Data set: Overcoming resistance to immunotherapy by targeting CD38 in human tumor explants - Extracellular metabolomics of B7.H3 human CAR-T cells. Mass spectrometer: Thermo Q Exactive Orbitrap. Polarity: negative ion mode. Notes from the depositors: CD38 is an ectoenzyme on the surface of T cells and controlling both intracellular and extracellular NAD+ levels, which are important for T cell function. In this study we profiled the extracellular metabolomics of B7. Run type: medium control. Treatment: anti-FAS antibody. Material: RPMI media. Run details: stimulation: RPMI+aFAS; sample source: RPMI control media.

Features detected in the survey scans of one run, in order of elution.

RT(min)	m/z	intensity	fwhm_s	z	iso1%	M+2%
7.98	393.083	8.3e5	18	-	-	-
7.98	481.100	6.7e5	18	-	-	-
7.98	553.160	6.2e5	13	-	-	-
7.98	422.111	5.2e5	17	-	-	-
7.98	219.175	3.8e5	78	-	-	-
7.98	393.102	3.3e5	18	-	-	-
7.98	190.028	3.1e5	9	-	-	-
7.98	334.094	2.8e5	22	-	-	-
7.98	407.082	2.5e5	13	-	-	-
7.98	681.152	2.5e5	13	-	-	-
7.98	482.132	2.4e5	16	-	-	-
7.98	383.065	2.3e5	24	-	-	-
8.00	348.074	2.1e6	20	-	-	-
8.00	215.032	1.7e6	15	-	-	-
8.00	397.079	1.3e6	21	1	15	-
8.00	367.081	1.3e6	14	-	-	-
8.00	231.062	1.1e6	38	-	-	-
8.00	616.087	9.9e5	29	1	24	-
8.00	470.082	9.5e5	20	-	-	-
8.00	547.167	8.9e5	13	1	33	-
8.00	396.095	6.9e5	25	-	-	-
8.00	411.094	6.7e5	21	-	-	-
8.00	217.029	6.6e5	14	-	-	-
8.00	434.110	4.9e5	21	-	-	-
8.00	365.072	4.2e5	18	-	-	-
8.00	336.098	4.1e5	11	-	-	-
8.00	375.091	4.1e5	15	-	-	-
8.00	91.778	4.0e5	14	-	-	-
8.00	190.044	3.7e5	26	-	-	-
8.00	102.027	3.1e5	24	-	-	-
8.00	451.112	2.8e5	26	-	-	-
8.00	351.093	2.6e5	8	-	-	-
8.02	282.033	2.1e6	21	-	-	-
8.02	277.073	1.4e6	16	1	12	-
8.02	153.016	1.2e6	16	-	-	-
8.02	511.110	9.9e5	15	1	18	-
8.02	127.999	5.4e5	43	-	-	-
8.02	395.099	5.3e5	21	-	-	-
8.02	659.129	4.3e5	16	-	-	-
8.02	419.034	3.8e5	30	-	-	-
8.02	359.119	3.8e5	11	-	-	-
8.02	290.051	3.7e5	21	-	-	-
8.02	495.104	3.3e5	17	-	-	-
8.02	306.100	2.9e5	20	-	-	-
8.02	353.156	2.9e5	9	-	-	-
8.02	276.077	2.8e5	10	-	-	-
8.02	80.965	2.8e5	68	-	-	-
8.02	232.046	2.7e5	23	-	-	-
8.02	579.134	2.7e5	10	-	-	-
8.02	121.050	2.6e5	60	-	-	-
8.02	793.158	2.6e5	14	-	-	-
8.02	633.133	2.5e5	11	-	-	-
8.03	377.088	2.3e6	22	-	-	-
8.03	394.079	2.2e6	18	1	18	17
8.03	445.082	1.5e6	17	1	22	-
8.03	278.981	1.0e6	17	-	-	-
8.03	205.052	9.8e5	21	-	-	-
8.03	364.069	9.6e5	20	-	-	-
8.03	96.977	7.9e5	69	-	-	-
8.03	463.092	7.2e5	16	-	-	-
8.03	284.039	5.8e5	17	-	-	-
8.03	305.000	4.9e5	24	-	-	-
8.03	320.079	3.9e5	23	-	-	-
8.03	99.045	3.8e5	17	-	-	-
8.03	472.080	3.7e5	18	-	-	-
8.03	392.080	3.5e5	15	-	-	-
8.03	829.112	3.2e5	18	-	-	-
8.03	253.092	2.9e5	10	-	-	-
8.03	437.110	2.6e5	17	-	-	-
8.03	757.204	2.3e5	7	-	-	-
8.05	492.103	1.8e6	18	-	-	-
8.05	262.056	1.7e6	23	-	-	-
8.05	125.024	1.6e6	24	-	-	-
8.05	131.035	1.5e6	17	-	-	-
8.05	85.029	1.5e6	21	-	-	-
8.05	293.051	1.4e6	47	-	-	-
8.05	149.045	1.3e6	16	-	-	-
8.05	95.980	1.2e6	69	-	-	-
8.05	189.051	1.1e6	36	-	-	-
8.05	349.058	9.4e5	28	-	-	-
8.05	580.130	7.3e5	13	-	-	-
8.05	351.056	6.7e5	12	-	-	-
8.05	277.085	5.7e5	9	-	-	-
8.05	366.072	4.9e5	17	-	-	-
8.05	510.130	4.9e5	13	-	-	-
8.05	144.030	4.9e5	44	-	-	-
8.05	97.029	4.6e5	24	-	-	-
8.05	115.040	4.5e5	23	-	-	-
8.05	289.960	4.4e5	28	-	-	-
8.05	73.029	4.1e5	21	-	-	-
8.05	366.133	4.1e5	12	-	-	-
8.05	566.135	3.8e5	16	-	-	-
8.05	444.086	3.3e5	17	-	-	-
8.05	167.970	3.3e5	28	-	-	-
8.05	148.991	3.2e5	15	-	-	-
8.05	216.051	3.1e5	33	-	-	-
8.05	409.079	2.9e5	21	-	-	-
8.05	392.101	2.9e5	16	-	-	-
8.05	72.993	2.9e5	23	-	-	-
8.05	88.988	2.8e5	44	-	-	-
8.05	245.999	2.7e5	17	-	-	-
8.05	212.017	2.5e5	24	-	-	-
8.07	352.105	2.6e6	10	1	18	-
8.07	359.042	2.0e6	12	1	13	-
8.07	131.018	1.2e6	17	-	-	-
8.07	450.104	1.2e6	15	-	-	-
8.07	350.089	8.1e5	21	-	-	-
8.07	351.109	7.5e5	10	-	-	-
8.07	347.078	6.4e5	21	-	-	-
8.07	366.085	3.5e5	6	-	-	-
8.07	478.100	3.2e5	12	-	-	-
8.07	209.030	3.2e5	35	-	-	-
8.09	349.094	8.7e5	20	-	-	-
8.09	511.128	8.3e5	10	-	-	-
8.09	358.045	5.0e5	14	-	-	-
8.09	548.059	4.7e5	23	-	-	-
8.09	391.068	4.5e5	14	-	-	-
8.09	284.030	3.3e5	20	-	-	-
8.09	242.051	3.1e5	17	-	-	-
8.09	348.062	2.9e5	28	-	-	-
8.09	204.051	2.9e5	21	-	-	-
8.09	127.010	2.8e5	10	-	-	-
8.09	315.093	2.6e5	8	-	-	-
8.09	451.090	2.5e5	23	-	-	-
8.09	171.041	2.5e5	16	-	-	-
8.09	363.004	2.4e5	10	-	-	-
8.11	255.062	1.4e6	12	-	-	-
8.11	499.141	5.7e5	14	-	-	-
8.11	164.056	5.6e5	10	-	-	-
8.11	200.104	5.3e5	25	-	-	-
8.11	447.095	4.4e5	22	-	-	-
8.11	163.113	3.5e5	69	-	-	-
8.11	321.063	3.3e5	26	-	-	-
8.11	132.019	3.2e5	28	-	-	-
8.11	204.056	2.9e5	23	-	-	-
8.11	348.098	2.7e5	14	-	-	-
8.11	308.079	2.6e5	15	-	-	-
8.11	139.015	2.4e5	28	-	-	-
8.13	153.067	1.8e6	12	1	11	-
8.13	102.056	1.5e6	15	-	-	-
8.13	404.063	5.3e5	32	-	-	-
8.13	121.040	4.3e5	20	-	-	-
8.13	395.063	4.0e5	20	-	-	-
8.13	491.084	3.0e5	28	-	-	-
8.13	496.147	3.0e5	14	-	-	-
8.13	146.082	2.9e5	17	-	-	-
8.13	632.060	2.6e5	29	-	-	-
8.13	473.074	2.3e5	5	-	-	-
8.15	427.052	2.3e5	15	-	-	-
8.17	151.996	1.5e6	35	-	-	-
8.17	123.056	1.3e6	13	-	-	-
8.17	360.062	7.0e5	12	-	-	-
8.17	295.079	5.3e5	10	-	-	-
8.17	504.079	4.0e5	13	-	-	-
8.17	260.048	2.4e5	29	-	-	-
8.19	190.072	8.6e5	9	-	-	-
8.19	189.004	6.3e5	33	-	-	-
8.19	343.088	5.7e5	10	-	-	-
8.19	539.122	5.1e5	8	-	-	-
8.19	124.040	3.8e5	77	-	-	-
8.19	538.125	3.4e5	5	-	-	-
8.19	399.089	3.4e5	21	-	-	-
8.19	335.078	3.1e5	28	-	-	-
8.19	227.067	2.6e5	12	-	-	-
8.21	478.136	9.4e5	10	1	20	-
8.21	313.020	5.4e5	16	-	-	-
8.21	408.028	5.2e5	13	-	-	-
8.21	533.024	2.7e5	6	-	-	-
8.23	409.025	2.1e6	14	1	20	-
8.23	243.050	1.3e6	30	1	11	-
8.23	247.093	1.1e6	10	-	-	-
8.23	417.010	5.2e5	12	-	-	-
8.23	336.074	5.1e5	10	-	-	-
8.23	172.001	5.0e5	22	-	-	-
8.23	309.021	4.6e5	15	-	-	-
8.23	285.025	4.6e5	30	-	-	-
8.23	455.047	4.0e5	9	-	-	-
8.23	447.061	3.3e5	12	-	-	-
8.23	390.048	3.2e5	13	-	-	-
8.23	145.062	2.9e5	15	-	-	-
8.23	416.014	2.5e5	8	-	-	-
8.23	477.140	2.3e5	8	-	-	-
8.25	330.051	7.8e5	20	-	-	-
8.25	344.975	7.8e5	8	-	-	-
8.25	326.091	6.2e5	9	-	-	-
8.25	319.067	5.0e5	28	-	-	-
8.25	365.035	4.9e5	16	-	-	-
8.25	290.033	3.9e5	28	-	-	-
8.25	372.970	3.5e5	10	-	-	-
8.25	269.047	3.0e5	20	-	-	-
8.25	204.014	2.9e5	22	-	-	-
8.25	318.063	2.7e5	7	-	-	-
8.25	381.048	2.5e5	13	-	-	-
8.25	482.114	2.5e5	10	-	-	-
8.25	458.041	2.4e5	6	-	-	-
8.25	132.030	2.4e5	30	-	-	-
8.26	362.986	7.6e5	13	-	-	-
8.26	368.124	6.6e5	9	-	-	-
8.26	477.068	6.1e5	17	-	-	-
8.26	389.072	4.8e5	30	-	-	-
8.26	433.079	4.2e5	12	-	-	-
8.26	487.002	4.2e5	10	-	-	-
8.26	243.061	3.5e5	10	-	-	-
8.26	173.081	3.4e5	9	-	-	-
8.26	375.056	3.2e5	35	-	-	-
8.26	371.986	3.1e5	13	-	-	-
8.26	380.063	2.9e5	8	-	-	-
8.26	333.062	2.8e5	18	-	-	-
8.26	461.109	2.3e5	5	-	-	-
8.28	76.970	1.4e6	76	-	-	-
8.28	345.027	1.3e6	15	1	14	-
8.28	320.062	1.2e6	13	-	-	-
8.28	348.080	8.8e5	8	-	-	-
8.28	462.105	7.9e5	9	-	-	-
8.28	200.067	7.3e5	9	-	-	-
8.28	116.983	6.6e5	30	-	-	-
8.28	91.022	5.7e5	78	-	-	-
8.28	165.019	5.0e5	23	-	-	-
8.28	376.049	4.0e5	16	-	-	-
8.28	394.061	2.8e5	7	-	-	-
8.28	353.036	2.7e5	21	-	-	-
8.30	334.058	1.0e6	15	-	-	-
8.30	380.100	9.3e5	10	1	12	-
8.30	480.153	8.2e5	8	-	-	-
8.30	454.120	6.6e5	10	1	30	-
8.30	166.034	4.4e5	10	-	-	-
8.30	503.112	3.2e5	9	-	-	-
8.30	344.030	3.0e5	15	-	-	-
8.30	407.083	2.8e5	13	-	-	-
8.30	457.062	2.7e5	12	-	-	-
8.30	111.020	2.4e5	21	-	-	-
8.32	372.114	8.2e5	9	-	-	-
8.32	88.004	7.1e5	29	-	-	-
8.32	370.061	6.6e5	12	-	-	-
8.32	363.073	6.3e5	9	-	-	-
8.32	272.077	4.7e5	9	-	-	-
8.32	494.119	4.5e5	8	-	-	-
8.32	202.035	3.7e5	45	-	-	-
8.32	232.924	3.0e5	23	-	-	-
8.32	97.004	2.8e5	10	-	-	-
8.32	93.034	2.4e5	21	-	-	-
8.32	96.985	2.3e5	64	-	-	-
8.32	479.156	2.3e5	6	-	-	-
8.34	370.140	1.5e6	9	-	-	-
8.34	78.919	1.4e6	5	-	-	-
8.34	245.114	1.3e6	9	1	11	-
8.34	381.084	1.2e6	12	-	-	-
8.34	363.022	8.5e5	14	1	15	-
8.34	451.126	4.8e5	10	-	-	-
8.34	346.117	4.2e5	7	-	-	-
8.34	377.062	3.1e5	10	-	-	-
8.34	362.026	2.7e5	12	-	-	-
8.34	334.074	2.6e5	10	-	-	-
8.34	379.104	2.5e5	8	-	-	-
8.36	495.115	1.5e6	10	1	18	-
8.36	260.980	7.5e5	13	-	-	-
8.36	163.061	7.2e5	12	-	-	-
8.36	350.089	4.7e5	14	-	-	-
8.36	230.066	3.3e5	24	-	-	-
8.36	309.099	2.9e5	7	-	-	-
8.36	206.071	2.9e5	8	-	-	-
8.36	273.061	2.6e5	36	-	-	-
8.38	207.068	1.1e6	12	-	-	-
8.38	294.082	9.1e5	12	-	-	-
8.38	269.961	8.4e5	10	-	-	-
8.38	114.031	7.1e5	14	-	-	-
8.38	391.116	6.0e5	7	-	-	-
8.38	370.014	4.8e5	9	-	-	-
8.38	249.024	3.3e5	15	-	-	-
8.38	179.018	2.9e5	12	-	-	-
8.38	361.097	2.7e5	7	-	-	-
8.38	543.153	2.3e5	7	-	-	-
8.40	270.945	2.5e6	9	-	-	-
8.40	201.040	2.3e6	30	1	10	-
8.40	133.014	1.7e6	37	-	-	-
8.40	284.048	9.8e5	13	-	-	-
8.40	271.959	7.9e5	12	-	-	-
8.40	140.919	7.5e5	9	-	-	-
8.40	345.074	4.3e5	9	-	-	-
8.40	372.012	4.3e5	8	-	-	-
8.40	198.954	3.5e5	21	-	-	-
8.40	178.844	3.2e5	8	-	-	-
8.40	275.088	3.2e5	14	-	-	-
8.40	252.883	3.0e5	7	-	-	-
8.40	290.990	3.0e5	7	-	-	-
8.40	109.040	2.9e5	10	-	-	-
8.40	247.994	2.9e5	6	-	-	-
8.40	254.881	2.8e5	7	-	-	-
8.40	180.842	2.5e5	8	-	-	-
8.42	212.056	2.3e6	12	-	-	-
8.42	142.917	9.0e5	10	-	-	-
8.42	282.975	6.4e5	7	-	-	-
8.42	280.977	6.0e5	7	-	-	-
8.42	128.983	5.6e5	21	-	-	-
8.42	365.083	5.5e5	8	-	-	-
8.42	258.945	4.6e5	10	-	-	-
8.42	181.078	4.1e5	10	-	-	-
8.42	364.971	4.0e5	7	-	-	-
8.42	181.063	3.9e5	8	-	-	-
8.42	222.764	3.9e5	12	-	-	-
8.42	239.030	3.7e5	7	-	-	-
8.42	366.969	3.2e5	8	-	-	-
8.42	288.992	3.0e5	8	-	-	-
8.42	220.048	2.4e5	6	-	-	-
8.42	268.929	2.3e5	10	-	-	-
8.44	354.108	2.0e6	7	-	-	-
8.44	373.069	5.0e5	8	-	-	-
8.44	176.817	4.6e5	12	-	-	-
8.44	185.056	4.4e5	10	-	-	-
8.44	260.943	4.1e5	16	-	-	-
8.44	224.940	3.9e5	9	-	-	-
8.44	475.109	3.1e5	10	-	-	-
8.46	331.077	5.9e5	14	-	-	-
8.46	226.938	4.6e5	10	-	-	-
8.46	122.072	4.1e5	10	-	-	-
8.46	304.680	3.8e5	6	-	-	-
8.46	208.934	3.2e5	7	-	-	-
8.46	261.072	2.4e5	13	-	-	-
8.48	178.815	6.0e5	10	-	-	-
8.48	242.950	5.7e5	10	-	-	-
8.48	331.053	5.4e5	5	-	-	-
8.48	317.108	4.3e5	14	-	-	-
8.48	224.762	3.8e5	10	-	-	-
8.50	244.948	6.5e5	8	-	-	-
8.50	244.966	5.6e5	6	-	-	-
8.50	268.017	5.2e5	8	-	-	-
8.50	316.980	4.7e5	6	-	-	-
8.50	135.894	3.8e5	11	-	-	-
8.50	172.072	3.6e5	13	-	-	-
8.50	332.042	3.0e5	13	-	-	-
8.50	194.996	2.8e5	12	-	-	-
8.51	269.013	2.0e6	10	-	-	-
8.51	199.804	1.7e6	10	-	-	-
8.51	214.956	1.5e6	7	-	-	-
8.51	216.953	1.4e6	8	-	-	-
8.51	246.964	5.1e5	7	-	-	-
8.51	319.078	4.9e5	41	-	-	-
8.51	201.802	4.0e5	8	-	-	-
8.51	331.087	4.0e5	5	-	-	-
8.51	157.012	3.9e5	8	-	-	-
8.51	429.068	3.2e5	15	-	-	-
8.51	249.042	2.3e5	6	-	-	-
8.53	313.022	1.7e6	8	-	-	-
8.53	349.038	1.7e6	8	1	24	-
8.53	351.055	1.5e6	7	-	-	-
8.53	321.043	1.4e6	7	-	-	-
8.53	136.891	1.1e6	15	-	-	-
8.53	238.007	9.9e5	9	-	-	-
8.53	369.013	8.1e5	11	-	-	-
8.53	343.033	7.0e5	8	-	-	-
8.53	194.985	6.4e5	6	-	-	-
8.53	355.051	6.0e5	24	-	-	-
8.53	264.932	4.0e5	10	-	-	-
8.53	184.985	3.6e5	9	-	-	-
8.55	341.018	2.2e6	8	-	-	-
8.55	195.810	2.2e6	11	-	-	-
8.55	271.066	2.0e6	7	-	-	-
8.55	162.839	1.6e6	14	-	-	-
8.55	163.030	1.6e6	5	-	-	-
8.55	266.998	1.4e6	18	-	-	-
8.55	192.988	1.2e6	8	-	-	-
8.55	161.026	8.8e5	8	-	-	-
8.55	277.037	8.3e5	11	-	-	-
8.55	371.028	7.0e5	8	-	-	-
8.55	222.998	6.6e5	8	-	-	-
8.55	301.077	5.6e5	5	-	-	-
8.55	266.930	5.2e5	6	-	-	-
8.55	304.048	3.7e5	8	-	-	-
8.55	383.026	3.7e5	8	-	-	-
8.57	293.068	2.2e6	9	-	-	-
8.57	160.842	1.8e6	13	-	-	-
8.57	203.036	1.3e6	7	-	-	-
8.57	132.868	7.0e5	13	-	-	-
8.57	164.836	6.8e5	11	-	-	-
8.57	325.058	5.7e5	7	-	-	-
8.57	233.047	5.3e5	9	-	-	-
8.57	76.763	4.7e5	6	-	-	-
8.57	158.993	3.8e5	13	-	-	-
8.57	266.001	3.6e5	13	-	-	-
8.59	262.061	1.9e6	7	-	-	-
8.59	220.983	1.4e6	11	-	-	-
8.59	386.089	1.3e6	7	-	-	-
8.59	449.074	8.9e5	8	-	-	-
8.59	222.980	6.1e5	9	-	-	-
8.59	292.072	6.0e5	7	-	-	-
8.59	101.004	5.9e5	7	-	-	-
8.59	305.032	4.9e5	16	-	-	-
8.59	385.092	3.4e5	13	-	-	-
8.61	315.093	2.4e6	6	-	-	-
8.61	531.136	1.7e6	3	-	-	-
8.61	363.037	1.2e6	9	-	-	-
8.61	503.141	1.1e6	5	-	-	-
8.61	317.032	9.6e5	21	-	-	-
8.61	414.084	8.8e5	8	-	-	-
8.61	247.026	8.4e5	9	-	-	-
8.61	290.056	7.6e5	8	-	-	-
8.61	391.068	6.7e5	5	-	-	-
8.61	419.066	6.4e5	7	-	-	-
8.61	189.021	5.0e5	14	-	-	-
8.61	298.020	3.7e5	9	-	-	-
